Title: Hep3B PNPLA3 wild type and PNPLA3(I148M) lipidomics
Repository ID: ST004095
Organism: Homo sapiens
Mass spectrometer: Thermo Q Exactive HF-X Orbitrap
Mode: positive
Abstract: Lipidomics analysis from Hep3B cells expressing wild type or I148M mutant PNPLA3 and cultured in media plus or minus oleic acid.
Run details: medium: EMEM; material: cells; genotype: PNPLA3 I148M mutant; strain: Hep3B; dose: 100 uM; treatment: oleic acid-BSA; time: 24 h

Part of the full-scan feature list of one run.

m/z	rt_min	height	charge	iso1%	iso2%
876.7632	19.72	5.8e6	-	-	-
1628.3949	19.72	4.0e6	1	97	88
839.5998	19.72	2.5e6	-	-	-
862.7823	19.72	2.2e6	1	76	-
684.6109	19.72	2.2e6	-	-	-
302.7942	19.72	1.4e6	-	-	-
902.7808	19.74	7.3e6	1	74	28
960.8008	19.74	3.7e6	1	78	-
1654.4117	19.74	3.3e6	1	146	78
211.6844	19.74	1.9e6	-	-	-
840.5889	19.74	1.5e6	-	-	-
205.1858	19.74	1.2e6	-	-	-
996.8001	19.75	7.1e6	-	-	-
867.6834	19.75	6.8e6	1	53	-
1680.4292	19.75	3.1e6	1	107	86
888.7972	19.75	2.9e6	1	77	-
829.7273	19.75	2.7e6	-	-	-
302.7884	19.75	1.5e6	-	-	-
1461.0523	19.75	1.1e6	-	-	-
846.6775	19.77	4.7e6	-	-	-
623.5025	19.77	4.5e6	1	55	-
979.8159	19.77	2.3e6	-	-	-
1827.5356	19.77	2.2e6	1	165	-
1731.4473	19.77	2.2e6	-	-	-
1756.4602	19.77	1.9e6	1	122	-
614.4833	19.77	1.9e6	-	-	-
211.6899	19.77	1.7e6	-	-	-
230.6922	19.77	1.4e6	-	-	-
1777.5206	19.78	7.7e6	1	105	-
1801.5218	19.78	3.4e6	1	122	-
905.7584	19.78	2.9e6	-	-	-
854.0014	19.78	2.4e6	-	-	-
211.9354	19.78	1.4e6	-	-	-
901.7255	19.80	6.5e6	-	-	-
879.7326	19.80	3.6e6	1	49	-
917.6991	19.80	2.1e6	-	-	-
1267.1610	19.81	2.6e6	1	107	-
1732.4579	19.81	1.9e6	-	-	-
856.7456	19.81	1.9e6	-	-	-
512.4151	19.81	1.4e6	-	-	-
218.1884	19.81	1.4e6	-	-	-
1250.1356	19.83	3.9e6	1	59	31
1706.4446	19.83	3.3e6	1	98	49
204.0975	19.84	8.6e5	-	-	-
452.3935	19.84	6.5e5	-	-	-
946.8393	19.85	2.7e6	1	70	-
928.7943	19.87	5.2e6	1	62	23
1729.5121	19.87	5.1e6	1	52	-
893.6988	19.87	4.4e6	1	72	-
783.7263	19.87	3.1e6	-	-	-
985.8794	19.87	2.9e6	-	-	-
872.8467	19.87	2.9e6	-	-	-
855.7425	19.87	2.0e6	-	-	-
920.8244	19.87	1.9e6	-	-	-
729.6548	19.87	1.7e6	-	-	-
986.8161	19.89	2.8e6	-	-	-
915.7389	19.89	1.5e6	-	-	-
1754.5214	19.90	6.3e6	1	68	-
599.5028	19.90	5.2e6	1	52	-
954.8115	19.90	4.0e6	1	56	-
919.7114	19.90	3.3e6	1	60	-
838.7841	19.90	1.7e6	-	-	-
1449.0510	19.92	4.7e6	1	67	-
627.5336	19.92	2.6e6	1	57	-
882.7615	19.92	2.1e6	-	-	-
682.6533	19.93	7.0e6	-	-	-
931.7727	19.93	6.9e6	1	61	-
970.7328	19.93	6.5e6	-	-	-
969.7288	19.93	6.5e6	-	-	-
990.8426	19.93	3.7e6	-	-	-
1458.0404	19.93	2.1e6	1	78	-
394.3520	19.93	1.3e6	-	-	-
1005.8286	19.94	6.6e6	-	-	-
1004.8265	19.94	6.4e6	-	-	-
237.1955	19.94	2.9e6	-	-	-
989.8296	19.94	2.6e6	-	-	-
237.2027	19.94	2.6e6	-	-	-
834.7997	19.94	1.9e6	-	-	-
717.6126	19.94	1.4e6	-	-	-
237.3233	19.94	1.1e6	-	-	-
940.3079	19.96	5.0e6	-	-	-
957.4083	19.96	4.8e6	-	-	-
958.4241	19.96	3.5e6	-	-	-
941.2993	19.96	3.3e6	-	-	-
931.0382	19.96	2.5e6	-	-	-
702.6502	19.96	2.0e6	1	68	-
237.4465	19.96	1.9e6	-	-	-
1765.5238	19.97	7.1e6	1	138	84
1791.5373	19.97	4.8e6	1	110	86
214.4716	19.97	3.5e6	-	-	-
230.6921	19.97	2.1e6	-	-	-
230.6981	19.97	1.7e6	-	-	-
302.7941	19.97	1.6e6	-	-	-
1739.5072	19.99	6.9e6	1	128	90
563.5026	19.99	5.4e6	1	34	-
978.8122	19.99	5.3e6	1	54	-
561.4873	19.99	5.2e6	1	42	-
1777.5216	19.99	5.0e6	1	139	-
905.7550	19.99	4.3e6	1	55	-
535.4715	19.99	4.0e6	1	38	-
